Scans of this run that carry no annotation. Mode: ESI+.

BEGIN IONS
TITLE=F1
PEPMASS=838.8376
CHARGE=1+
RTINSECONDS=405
226.951 100
158.964 55
90.977 51
362.926 13
74.097 7
226.927 5
589.476 5
214.072 5
469.076 5
487.280 4
62.077 4
141.075 3
END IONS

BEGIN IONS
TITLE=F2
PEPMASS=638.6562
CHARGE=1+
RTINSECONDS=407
310.310 100
282.279 91
218.249 47
74.097 37
309.327 26
327.337 23
281.295 23
299.305 20
218.276 17
303.327 9
565.563 8
331.392 8
406.275 6
57.071 6
438.970 6
54.003 5
END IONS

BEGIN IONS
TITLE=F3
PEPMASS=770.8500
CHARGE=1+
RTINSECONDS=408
226.951 100
90.977 56
158.964 56
362.927 10
104.107 6
109.907 4
314.046 3
303.320 3
615.786 3
535.455 3
END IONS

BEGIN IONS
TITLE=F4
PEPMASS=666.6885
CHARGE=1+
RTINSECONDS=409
310.310 100
309.327 30
74.097 20
327.337 19
311.295 16
90.977 8
593.592 7
303.329 5
158.963 5
226.951 5
502.450 3
502.898 3
208.875 3
133.141 3
412.087 3
366.038 2
161.087 2
57.070 2
END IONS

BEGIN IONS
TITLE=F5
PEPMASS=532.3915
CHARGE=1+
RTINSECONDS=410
74.097 100
217.933 33
532.386 11
57.071 9
238.281 3
68.956 3
303.344 3
311.192 3
71.025 3
239.985 2
66.053 2
END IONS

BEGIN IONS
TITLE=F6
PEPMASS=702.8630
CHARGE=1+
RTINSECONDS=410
226.951 100
90.977 75
158.964 63
226.976 5
362.925 4
303.321 3
89.060 3
181.010 3
104.885 2
113.136 2
END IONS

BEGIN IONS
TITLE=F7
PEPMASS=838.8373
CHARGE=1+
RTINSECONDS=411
226.951 100
158.964 50
90.977 47
362.925 13
74.097 7
303.314 6
294.936 4
644.354 4
430.912 4
365.227 3
END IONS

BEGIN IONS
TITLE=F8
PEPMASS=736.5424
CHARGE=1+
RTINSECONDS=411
74.097 100
57.071 14
495.265 12
439.200 7
551.323 7
303.328 6
383.141 5
607.394 4
327.079 3
721.057 3
156.061 2
62.077 2
END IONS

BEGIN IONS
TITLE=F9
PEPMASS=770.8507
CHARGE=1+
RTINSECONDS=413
226.951 100
90.977 64
158.964 52
362.925 10
104.108 6
303.327 5
611.158 3
END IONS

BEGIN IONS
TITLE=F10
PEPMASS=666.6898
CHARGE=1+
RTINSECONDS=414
310.310 100
311.294 27
327.336 22
309.327 20
74.097 20
90.977 12
224.853 10
226.951 6
57.071 5
158.964 5
109.038 4
END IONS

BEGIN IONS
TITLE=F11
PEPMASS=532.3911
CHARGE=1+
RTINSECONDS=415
74.097 100
221.184 25
532.387 16
57.070 11
73.029 5
86.940 5
94.925 4
END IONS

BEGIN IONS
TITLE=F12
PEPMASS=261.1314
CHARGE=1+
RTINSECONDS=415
261.130 100
217.804 34
217.831 16
135.003 7
70.066 5
136.075 4
95.115 4
53.029 4
67.004 3
END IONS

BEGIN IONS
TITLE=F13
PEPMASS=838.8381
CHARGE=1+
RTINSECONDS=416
226.951 100
90.977 50
158.964 50
362.927 25
303.315 7
74.097 7
430.914 6
303.352 5
294.938 4
101.984 4
647.883 4
END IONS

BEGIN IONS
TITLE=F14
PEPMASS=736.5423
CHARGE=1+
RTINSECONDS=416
74.097 100
57.071 15
495.267 11
439.202 8
551.323 7
303.329 5
383.142 4
135.002 3
158.964 3
327.077 3
574.269 2
69.964 2
END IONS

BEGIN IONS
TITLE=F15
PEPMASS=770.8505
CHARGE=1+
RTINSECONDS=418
226.951 100
158.964 51
90.977 47
362.926 10
104.107 6
74.097 3
503.456 3
89.907 3
END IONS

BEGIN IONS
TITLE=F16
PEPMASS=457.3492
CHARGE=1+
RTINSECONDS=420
457.351 100
219.175 24
219.202 22
184.890 12
74.096 8
156.853 7
252.876 7
153.955 7
END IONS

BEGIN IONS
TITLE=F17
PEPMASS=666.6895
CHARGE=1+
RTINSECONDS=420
310.310 100
309.326 24
311.295 20
74.097 19
327.336 18
90.977 16
226.952 12
224.864 11
158.964 10
537.363 4
73.094 4
386.216 4
310.347 2
END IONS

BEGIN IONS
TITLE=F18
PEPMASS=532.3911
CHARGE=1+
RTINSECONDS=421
74.097 100
221.178 21
532.386 16
57.070 11
123.004 4
515.942 4
65.010 4
242.954 4
END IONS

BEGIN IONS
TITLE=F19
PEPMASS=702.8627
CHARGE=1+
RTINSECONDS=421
226.951 100
90.977 66
158.964 61
218.762 13
218.790 6
362.925 5
89.060 3
303.319 3
65.071 2
126.941 2
120.833 2
END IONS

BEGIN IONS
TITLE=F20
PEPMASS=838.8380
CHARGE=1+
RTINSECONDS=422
226.951 100
158.964 51
90.977 50
362.925 20
74.097 7
226.926 6
294.938 6
303.306 6
430.913 5
303.346 5
61.056 3
END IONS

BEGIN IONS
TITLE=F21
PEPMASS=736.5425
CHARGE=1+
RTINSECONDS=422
74.097 100
495.264 10
57.071 10
439.201 7
303.342 6
551.328 6
383.139 4
723.495 3
723.365 2
607.396 2
135.002 2
END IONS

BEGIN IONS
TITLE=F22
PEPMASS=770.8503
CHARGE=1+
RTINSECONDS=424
226.951 100
158.964 59
90.977 56
362.926 11
104.107 6
303.319 3
328.956 3
424.957 3
303.713 2
86.868 2
512.189 2
502.716 2
END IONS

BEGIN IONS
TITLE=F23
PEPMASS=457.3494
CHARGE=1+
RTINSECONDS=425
457.351 100
221.085 25
184.890 15
386.680 6
167.987 6
444.103 6
388.712 5
354.028 5
258.158 5
89.902 5
END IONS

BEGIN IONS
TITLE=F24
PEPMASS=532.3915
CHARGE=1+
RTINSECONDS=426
74.097 100
218.915 48
532.385 16
57.071 11
435.766 7
303.341 6
216.128 6
275.041 5
433.393 5
477.171 5
70.898 5
89.038 4
END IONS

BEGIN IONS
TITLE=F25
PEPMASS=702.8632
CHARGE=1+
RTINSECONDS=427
226.951 100
90.977 78
158.964 65
221.185 12
294.938 3
362.926 2
389.062 2
501.843 2
647.315 2
303.321 2
548.906 2
247.301 2
551.261 2
END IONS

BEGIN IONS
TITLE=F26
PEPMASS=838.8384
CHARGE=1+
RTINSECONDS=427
226.951 100
158.964 57
90.977 50
362.927 15
74.097 6
303.314 6
430.911 5
294.938 4
303.348 4
720.709 3
654.855 3
309.164 3
317.880 3
589.478 3
94.984 3
END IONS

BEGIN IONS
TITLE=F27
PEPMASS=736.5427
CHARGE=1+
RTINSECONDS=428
74.097 100
57.071 13
495.267 11
551.327 8
303.317 8
439.201 7
383.141 5
723.422 3
226.951 3
607.389 3
327.079 3
339.348 2
END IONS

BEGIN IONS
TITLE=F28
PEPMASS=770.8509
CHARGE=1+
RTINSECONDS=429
226.951 100
90.977 59
158.964 56
362.924 7
104.107 6
294.940 4
303.325 3
225.929 2
85.077 2
521.448 2
END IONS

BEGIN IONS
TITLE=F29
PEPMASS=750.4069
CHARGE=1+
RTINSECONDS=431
709.379 100
693.348 27
216.922 20
226.951 12
80.948 10
90.977 9
653.312 7
331.146 6
471.147 5
487.180 5
677.318 4
303.332 4
158.963 3
333.065 3
750.399 3
387.210 3
637.288 3
57.070 3
137.853 3
110.117 2
53.071 2
69.070 2
END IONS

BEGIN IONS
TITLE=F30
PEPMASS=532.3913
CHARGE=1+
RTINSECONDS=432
74.097 100
217.937 52
532.390 28
217.963 11
57.071 9
303.322 8
329.135 5
76.043 5
END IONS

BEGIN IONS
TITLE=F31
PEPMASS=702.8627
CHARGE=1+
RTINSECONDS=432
226.951 100
90.977 65
158.964 55
303.342 5
362.924 5
294.940 3
END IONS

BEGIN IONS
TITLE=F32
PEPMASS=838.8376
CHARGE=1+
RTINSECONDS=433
226.951 100
158.964 51
90.977 46
362.925 18
303.317 6
294.938 6
74.097 5
430.910 4
605.577 3
589.646 2
721.023 2
END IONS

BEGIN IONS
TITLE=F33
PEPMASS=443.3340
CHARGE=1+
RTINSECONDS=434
443.334 100
218.901 16
218.928 12
303.340 4
62.972 3
201.225 3
96.996 3
245.778 3
278.705 3
62.918 3
END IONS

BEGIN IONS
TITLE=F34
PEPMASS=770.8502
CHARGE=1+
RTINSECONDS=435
226.951 100
90.977 61
158.964 59
362.925 8
104.107 6
294.941 4
639.512 2
147.905 2
702.121 2
END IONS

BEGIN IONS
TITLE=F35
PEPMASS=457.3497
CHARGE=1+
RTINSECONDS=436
457.351 100
224.850 11
224.874 10
184.889 10
74.097 6
364.395 5
364.829 5
190.015 5
95.047 5
407.697 5
53.921 4
END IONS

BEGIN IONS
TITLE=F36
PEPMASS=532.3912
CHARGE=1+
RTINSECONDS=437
74.097 100
219.103 48
532.386 21
57.070 8
135.002 7
190.817 6
256.070 5
241.981 5
57.909 5
80.952 5
END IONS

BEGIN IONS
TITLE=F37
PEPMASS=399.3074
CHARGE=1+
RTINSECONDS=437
399.309 100
217.801 35
217.828 22
303.342 9
234.043 5
183.837 4
END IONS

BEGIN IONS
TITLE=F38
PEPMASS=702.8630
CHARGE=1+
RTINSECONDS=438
226.951 100
90.977 72
158.964 63
218.252 19
362.927 4
294.939 3
303.336 3
226.989 2
END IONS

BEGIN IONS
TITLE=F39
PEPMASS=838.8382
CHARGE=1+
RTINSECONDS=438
226.951 100
90.977 52
158.964 51
362.926 17
303.341 6
74.097 5
430.911 5
294.939 4
720.025 3
812.446 2
79.987 2
80.927 2
END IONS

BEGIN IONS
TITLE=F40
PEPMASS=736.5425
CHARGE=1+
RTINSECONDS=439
74.097 100
57.071 14
495.269 10
439.206 9
551.325 6
383.137 4
607.389 3
426.717 2
303.342 2
75.060 2
END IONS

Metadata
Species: Bacillus subtilis
MS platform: Q Exactive HF
Study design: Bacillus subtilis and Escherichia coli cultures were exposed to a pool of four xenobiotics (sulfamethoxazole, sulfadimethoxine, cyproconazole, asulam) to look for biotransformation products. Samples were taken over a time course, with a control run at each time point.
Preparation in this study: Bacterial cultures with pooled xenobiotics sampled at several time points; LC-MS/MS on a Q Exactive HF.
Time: time point 1
Treatment: control (no xenobiotics)
Method: Q Exactive HF
Study: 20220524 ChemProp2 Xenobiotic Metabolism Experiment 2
